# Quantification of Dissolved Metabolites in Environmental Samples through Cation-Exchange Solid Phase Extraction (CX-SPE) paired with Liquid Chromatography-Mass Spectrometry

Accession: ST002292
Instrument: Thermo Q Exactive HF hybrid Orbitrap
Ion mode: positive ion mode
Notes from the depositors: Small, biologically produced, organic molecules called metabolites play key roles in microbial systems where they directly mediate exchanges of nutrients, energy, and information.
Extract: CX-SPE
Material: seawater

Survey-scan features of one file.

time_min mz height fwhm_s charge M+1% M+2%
4.58 138.969 2.0e4 15 - - -
4.58 105.034 2.0e4 9 - - -
4.58 192.102 1.7e4 7 - - -
4.58 352.047 1.6e4 10 - - -
4.59 96.058 2.0e4 30 - - -
4.59 216.066 1.9e4 19 - - -
4.59 717.128 1.9e4 13 - - -
4.59 95.050 1.8e4 9 - - -
4.59 140.107 1.6e4 7 - - -
4.59 406.189 1.4e4 7 - - -
4.61 217.107 2.2e4 78 - - -
4.61 218.211 2.1e4 20 - - -
4.61 289.176 1.6e4 9 - - -
4.62 152.071 4.3e4 27 - - -
4.62 399.972 2.6e4 49 - - -
4.62 247.166 2.6e4 82 - - -
4.62 135.055 2.5e4 14 - - -
4.62 382.150 2.4e4 13 - - -
4.62 410.375 2.1e4 22 - - -
4.62 434.039 1.9e4 19 - - -
4.62 225.123 1.9e4 14 - - -
4.62 252.138 1.9e4 8 - - -
4.62 382.201 1.8e4 8 - - -
4.62 220.170 1.8e4 10 - - -
4.62 371.327 1.8e4 5 - - -
4.64 216.095 2.3e4 40 - - -
4.64 178.986 2.1e4 9 - - -
4.64 493.327 2.0e4 4 - - -
4.64 100.051 2.0e4 8 - - -
4.64 85.040 1.9e4 18 - - -
4.64 277.155 1.6e4 11 - - -
4.64 216.033 1.6e4 14 - - -
4.65 410.183 2.0e4 31 - - -
4.65 141.102 1.7e4 8 - - -
4.67 211.294 3.1e4 74 - - -
4.67 369.101 2.3e4 19 - - -
4.69 108.056 2.6e4 11 - - -
4.69 314.180 2.3e4 37 - - -
4.69 195.088 2.3e4 24 - - -
4.69 209.129 2.2e4 66 - - -
4.69 256.264 2.0e4 30 - - -
4.69 136.971 1.7e4 11 - - -
4.69 464.993 1.7e4 11 - - -
4.69 316.176 1.5e4 6 - - -
4.70 117.066 9.6e4 15 - - -
4.70 405.136 3.9e4 40 - - -
4.70 398.126 3.5e4 60 - - -
4.70 177.114 2.1e4 28 - - -
4.70 452.322 1.8e4 14 - - -
4.70 397.398 1.7e4 10 - - -
4.72 616.223 2.3e4 29 - - -
4.73 216.124 2.3e4 26 - - -
4.73 117.103 2.1e4 23 - - -
4.73 308.197 1.6e4 8 - - -
4.75 171.077 5.8e4 61 - - -
4.75 445.667 2.5e4 51 - - -
4.75 180.113 1.9e4 27 - - -
4.75 185.129 1.8e4 9 - - -
4.75 155.107 1.7e4 4 - - -
4.76 258.243 1.8e4 17 - - -
4.76 242.285 1.8e4 11 - - -
4.78 240.142 2.0e4 8 - - -
4.78 399.347 2.0e4 17 - - -
4.78 261.160 2.0e4 58 - - -
4.80 179.118 2.7e4 127 - - -
4.80 106.066 1.7e4 11 - - -
4.81 279.159 2.5e4 96 - - -
4.81 294.134 2.4e4 27 - - -
4.83 137.082 1.9e4 30 - - -
4.83 164.118 1.7e4 8 - - -
4.84 269.108 3.7e4 24 - - -
4.84 82.053 2.0e4 9 - - -
4.84 193.159 2.0e4 8 - - -
4.84 297.192 1.9e4 7 - - -
4.84 115.123 1.8e4 8 - - -
4.84 104.107 1.7e4 7 - - -
4.84 138.055 1.7e4 9 - - -
4.84 172.133 1.4e4 9 - - -
4.86 283.166 1.8e4 7 - - -
4.87 275.095 3.1e4 25 - - -
4.87 234.186 2.3e4 52 - - -
4.87 246.134 2.1e4 22 - - -
4.87 177.114 1.6e4 5 - - -
4.89 485.181 3.7e4 32 - - -
4.89 288.144 2.2e4 86 - - -
4.89 61.062 2.2e4 25 - - -
4.89 178.987 2.0e4 22 - - -
4.89 406.057 1.9e4 39 - - -
4.89 128.054 1.8e4 19 - - -
4.89 95.050 1.7e4 11 - - -
4.89 136.971 1.7e4 7 - - -
4.91 82.049 1.9e4 6 - - -
4.91 258.243 1.8e4 11 - - -
4.91 67.030 1.6e4 5 - - -
4.92 134.118 5.7e4 30 - - -
4.92 89.060 2.2e4 17 - - -
4.92 210.185 1.9e4 10 - - -
4.92 397.398 1.9e4 7 - - -
4.92 316.321 1.9e4 6 - - -
4.92 464.993 1.5e4 7 - - -
4.94 298.176 3.3e4 138 - - -
4.94 163.087 2.8e4 39 - - -
4.94 252.138 2.0e4 11 - - -
4.94 86.097 1.9e4 18 - - -
4.94 105.034 1.9e4 10 - - -
4.94 126.055 1.9e4 11 - - -
4.94 245.150 1.6e4 14 - - -
4.95 109.102 2.5e4 50 - - -
4.95 371.327 2.1e4 7 - - -
4.95 493.328 1.9e4 16 - - -
4.95 113.060 1.6e4 7 - - -
4.95 188.128 1.5e4 5 - - -
4.97 272.092 9.4e4 26 - - -
4.97 615.121 6.5e4 15 - - -
4.97 581.123 4.0e4 19 - - -
4.97 680.996 3.2e4 27 - - -
4.97 335.029 2.9e4 15 - - -
4.97 568.128 2.5e4 11 - - -
4.97 371.229 2.4e4 70 - - -
4.97 523.070 2.3e4 17 - - -
4.97 194.129 2.3e4 18 - - -
4.97 352.322 2.3e4 10 - - -
4.97 154.050 2.2e4 50 - - -
4.97 227.440 2.1e4 15 - - -
4.97 358.234 1.9e4 18 - - -
4.97 255.207 1.9e4 36 - - -
4.98 292.015 6.2e4 211 - - -
4.98 165.066 2.4e4 15 - - -
4.98 101.108 2.4e4 17 - - -
4.98 663.454 2.3e4 11 - - -
4.98 421.234 2.2e4 90 - - -
4.98 382.201 2.0e4 12 - - -
5.00 297.160 3.7e4 191 - - -
5.00 145.986 2.9e4 56 - - -
5.00 151.062 2.8e4 21 - - -
5.00 382.110 2.5e4 13 - - -
5.00 277.922 2.4e4 12 - - -
5.00 354.052 2.0e4 6 - - -
5.00 316.176 1.8e4 9 - - -
5.00 228.215 1.8e4 6 - - -
5.00 273.147 1.7e4 6 - - -
5.00 245.113 1.5e4 9 - - -
5.01 445.384 5.8e4 288 - - -
5.01 573.988 2.4e4 9 - - -
5.01 211.108 2.3e4 12 - - -
5.01 256.264 2.3e4 7 - - -
5.01 294.134 2.3e4 10 - - -
5.01 195.088 2.1e4 10 - - -
5.01 212.165 2.0e4 9 - - -
5.01 218.212 2.0e4 6 - - -
5.03 336.326 5.6e4 72 - - -
5.03 489.010 5.4e4 13 - - -
5.03 244.134 4.2e4 215 - - -
5.03 148.994 3.8e4 13 - - -
5.03 512.504 3.8e4 134 - - -
5.03 126.078 3.5e4 41 - - -
5.03 339.265 2.6e4 71 - - -
5.03 108.056 2.4e4 69 - - -
5.03 143.118 2.3e4 19 - - -
5.03 370.234 2.3e4 31 - - -
5.03 95.050 1.9e4 14 - - -
5.03 310.311 1.9e4 8 - - -
5.03 377.064 1.8e4 10 - - -
5.03 138.969 1.7e4 12 - - -
5.04 257.151 1.1e5 304 - - -
5.04 678.998 7.1e4 20 - - -
5.04 123.941 2.8e4 11 - - -
5.04 410.375 2.2e4 9 - - -
5.04 225.123 2.1e4 30 - - -
5.06 396.395 7.4e4 195 - - -
5.06 216.124 2.7e4 12 - - -
5.06 161.096 2.6e4 75 - - -
5.06 166.080 1.6e4 15 - - -
5.08 223.977 6.3e4 281 - - -
5.08 192.945 5.1e4 13 - - -
5.08 700.098 4.0e4 11 - - -
5.08 137.065 3.9e4 22 - - -
5.08 118.117 3.4e4 16 - - -
5.08 420.006 2.5e4 13 - - -
5.08 121.029 2.5e4 41 - - -
5.08 424.599 2.5e4 13 - - -
5.08 145.097 2.2e4 11 - - -
5.08 113.060 2.1e4 6 - - -
5.08 151.033 2.1e4 40 - - -
5.08 195.077 2.1e4 43 - - -
5.08 352.321 2.1e4 7 - - -
5.08 444.096 1.9e4 7 - - -
5.08 91.042 1.9e4 7 - - -
5.08 102.055 1.7e4 7 - - -
5.08 181.113 1.7e4 10 - - -
5.08 897.856 1.6e4 11 - - -
5.09 97.042 8.0e4 17 - - -
5.09 487.655 3.9e4 19 - - -
5.09 354.337 3.3e4 21 - - -
5.09 680.481 3.1e4 113 - - -
5.09 531.145 2.8e4 18 - - -
5.09 550.710 2.1e4 12 - - -
5.09 131.082 1.9e4 19 - - -
5.09 194.129 1.7e4 6 - - -
5.11 189.066 5.3e4 22 - - -
5.11 412.993 2.5e4 20 - - -
5.11 128.054 2.0e4 10 - - -
5.12 138.055 2.4e4 13 - - -
5.14 111.081 2.3e4 10 - - -
5.14 154.087 2.1e4 8 - - -
5.14 227.441 1.9e4 11 - - -
5.15 154.098 5.2e4 21 - - -
5.15 268.155 2.2e4 16 - - -
5.15 218.212 2.1e4 6 - - -
5.15 294.134 2.1e4 11 - - -
5.15 105.034 1.8e4 16 - - -
5.15 256.264 1.8e4 28 - - -
5.15 149.014 1.8e4 6 - - -
5.17 166.087 1.1e5 23 - - -
5.17 289.176 2.2e4 7 - - -
5.17 536.165 1.9e4 6 - - -
5.17 82.049 1.8e4 4 - - -
5.18 120.081 1.0e5 17 - - -
5.18 181.102 6.6e4 17 - - -
5.18 170.081 5.0e4 22 - - -
5.18 97.051 3.1e4 6 - - -
5.18 134.097 2.9e4 19 - - -
5.18 106.066 2.3e4 16 - - -
5.18 144.081 2.1e4 13 - - -
5.18 234.186 2.0e4 15 - - -
5.18 210.185 1.7e4 7 - - -
5.20 112.062 7.0e4 9 - - -
5.20 96.056 5.5e4 15 - - -
5.20 120.056 4.7e4 19 - - -
5.20 149.060 2.4e4 61 - - -
5.20 279.159 2.2e4 26 - - -
5.20 163.123 2.1e4 7 - - -
5.20 168.077 1.7e4 19 - - -
5.20 439.211 1.7e4 10 - - -
5.22 117.103 2.3e4 17 - - -
5.22 173.130 2.1e4 8 - - -
5.22 717.128 2.0e4 10 - - -
5.25 410.184 2.1e4 35 - - -
5.25 78.956 2.0e4 10 - - -
5.26 398.126 3.5e4 73 - - -
5.26 127.125 3.0e4 23 - - -
5.26 136.103 2.3e4 13 - - -
5.26 180.113 1.9e4 5 - - -
5.26 135.067 1.8e4 11 - - -
5.28 151.092 4.1e4 24 - - -
5.28 187.119 3.7e4 24 - - -
5.28 216.067 1.8e4 19 - - -
5.31 179.036 2.9e4 42 - - -
5.31 152.107 1.8e4 7 - - -
5.31 188.128 1.8e4 9 - - -
5.33 294.952 5.3e4 258 - - -
5.33 126.078 2.9e4 11 - - -
5.33 178.986 2.4e4 16 - - -
5.33 251.223 2.1e4 12 - - -
5.33 115.051 1.9e4 15 - - -
5.33 143.118 1.7e4 12 - - -
5.33 164.136 1.6e4 8 - - -
5.34 461.140 3.0e4 22 - - -
5.34 506.040 2.7e4 43 - - -
5.34 121.076 2.6e4 16 - - -
5.34 175.140 2.2e4 16 - - -
5.34 216.095 2.2e4 30 - - -
5.34 416.215 2.2e4 20 - - -
5.34 410.374 1.9e4 11 - - -
5.34 167.118 1.8e4 9 - - -
5.34 399.347 1.7e4 7 - - -
5.34 352.260 1.4e4 8 - - -
5.36 370.234 2.5e4 11 - - -
5.36 91.042 2.1e4 13 - - -
5.36 244.118 1.9e4 8 - - -
5.36 150.092 1.9e4 19 - - -
5.36 144.928 1.9e4 12 - - -
5.36 392.192 1.6e4 15 - - -
5.37 157.170 4.3e4 87 - - -
5.37 226.054 2.8e4 49 - - -
5.37 324.077 2.4e4 26 - - -
5.37 198.113 2.3e4 25 - - -
5.37 464.993 2.3e4 12 - - -
5.37 695.146 2.2e4 5 - - -
5.37 85.052 2.2e4 22 - - -
5.37 217.107 2.1e4 17 - - -
5.37 388.197 1.8e4 11 - - -
5.37 283.166 1.8e4 14 - - -
5.37 286.202 1.7e4 9 - - -
5.37 200.164 1.6e4 8 - - -
5.39 289.176 2.0e4 11 - - -
5.39 244.264 1.9e4 12 - - -
5.40 226.122 3.2e4 216 - - -
5.40 331.202 3.0e4 220 - - -
5.40 406.057 2.2e4 29 - - -
5.40 100.087 2.1e4 32 - - -
5.40 246.134 2.0e4 12 - - -
5.40 102.055 1.9e4 16 - - -
5.40 504.124 1.8e4 5 - - -
5.42 166.073 3.0e4 30 - - -
5.42 100.040 2.9e4 27 - - -
5.42 148.112 2.3e4 27 - - -
5.42 439.211 2.1e4 9 - - -
5.42 227.439 1.9e4 26 - - -
5.42 312.041 1.9e4 22 - - -
5.42 717.127 1.8e4 9 - - -
5.42 314.180 1.8e4 11 - - -
5.42 135.044 1.6e4 8 - - -
5.44 195.088 2.1e4 15 - - -
5.44 339.265 1.9e4 8 - - -
5.45 234.186 1.9e4 8 - - -
5.45 105.034 1.8e4 9 - - -
5.47 141.066 7.8e4 25 - - -
5.47 235.108 1.8e4 10 - - -
5.47 185.129 1.7e4 11 - - -
5.47 230.118 1.6e4 11 - - -
5.47 136.971 1.6e4 7 - - -
5.48 133.064 4.6e4 366 - - -
5.48 141.114 1.8e4 13 - - -
5.48 170.027 1.8e4 9 - - -
5.48 127.062 1.6e4 16 - - -
5.50 108.081 2.3e4 28 - - -
5.50 95.050 2.0e4 21 - - -
5.50 101.108 1.6e4 9 - - -
5.51 196.170 1.6e4 12 - - -
5.53 211.108 2.9e4 43 - - -
5.53 84.045 2.9e4 38 - - -
5.53 369.101 2.6e4 9 - - -
5.53 136.076 2.4e4 38 - - -
5.53 135.044 1.9e4 8 - - -
5.55 210.185 1.6e4 8 - - -
5.56 422.203 1.8e4 10 - - -
5.56 182.118 1.7e4 8 - - -
5.58 163.050 3.9e4 29 - - -
5.58 216.124 2.2e4 33 - - -
5.58 310.311 1.9e4 8 - - -
5.58 695.146 1.9e4 7 - - -
5.58 399.347 1.8e4 13 - - -
5.58 339.265 1.6e4 4 - - -
5.59 117.066 5.3e4 22 - - -
5.59 115.123 2.1e4 42 - - -
5.59 406.223 1.8e4 15 - - -
5.59 194.129 1.5e4 16 - - -
5.61 445.667 3.0e4 36 - - -
5.61 161.096 2.4e4 8 - - -
5.61 61.062 2.3e4 10 - - -
5.61 82.066 2.2e4 23 - - -
5.61 302.139 2.0e4 9 - - -
5.62 474.269 6.3e4 305 - - -
5.62 145.097 3.1e4 48 - - -
5.62 358.163 2.7e4 32 - - -
5.62 218.212 2.1e4 23 - - -
5.62 82.053 2.1e4 7 - - -
5.62 216.067 2.0e4 11 - - -
5.62 243.134 1.9e4 30 - - -
5.62 280.170 1.9e4 12 - - -
5.62 421.174 1.7e4 7 - - -
5.64 382.201 2.5e4 29 - - -
5.64 381.110 2.2e4 26 - - -
5.64 140.959 2.1e4 22 - - -
5.64 164.137 1.9e4 8 - - -
5.66 86.097 2.3e4 13 - - -
5.67 146.118 3.1e4 56 - - -
5.67 717.128 2.5e4 9 - - -
5.67 406.057 2.0e4 13 - - -
5.69 144.077 4.6e4 68 - - -
5.69 244.264 2.6e4 25 - - -
5.69 139.098 2.5e4 46 - - -
5.69 234.186 2.2e4 7 - - -
5.69 141.114 2.1e4 6 - - -
5.69 105.034 2.0e4 6 - - -
5.70 224.092 1.8e4 18 - - -
5.70 261.160 1.7e4 15 - - -
5.72 474.145 3.9e4 38 - - -
5.72 245.981 3.3e4 14 - - -
5.72 335.159 2.6e4 19 - - -
5.72 403.234 2.5e4 178 - - -
5.72 169.097 2.1e4 8 - - -
5.73 153.102 2.6e4 33 - - -
5.73 397.398 2.3e4 10 - - -
5.73 78.956 2.2e4 33 - - -
5.73 240.142 2.0e4 19 - - -
5.73 180.113 2.0e4 16 - - -
5.75 257.165 3.8e4 151 - - -
5.75 131.163 3.1e4 226 - - -
5.75 438.180 2.9e4 157 - - -
5.75 261.122 2.6e4 40 - - -
5.75 308.197 2.5e4 28 - - -
5.75 213.160 2.5e4 36 - - -
5.75 457.069 2.3e4 7 - - -
5.75 113.060 1.8e4 28 - - -
5.75 176.119 1.8e4 12 - - -
5.76 132.066 6.2e4 24 - - -
5.76 302.244 6.1e4 138 - - -
5.76 313.997 5.0e4 55 - - -
5.76 61.049 3.2e4 73 - - -
5.76 155.087 2.8e4 42 - - -
5.76 140.118 2.8e4 59 - - -
5.76 175.098 2.7e4 51 - - -
5.76 173.092 2.3e4 6 - - -
5.76 344.228 2.2e4 6 - - -
5.76 152.071 2.2e4 18 - - -
5.76 148.112 2.2e4 6 - - -
5.76 226.211 2.1e4 11 - - -
5.76 352.322 1.7e4 13 - - -
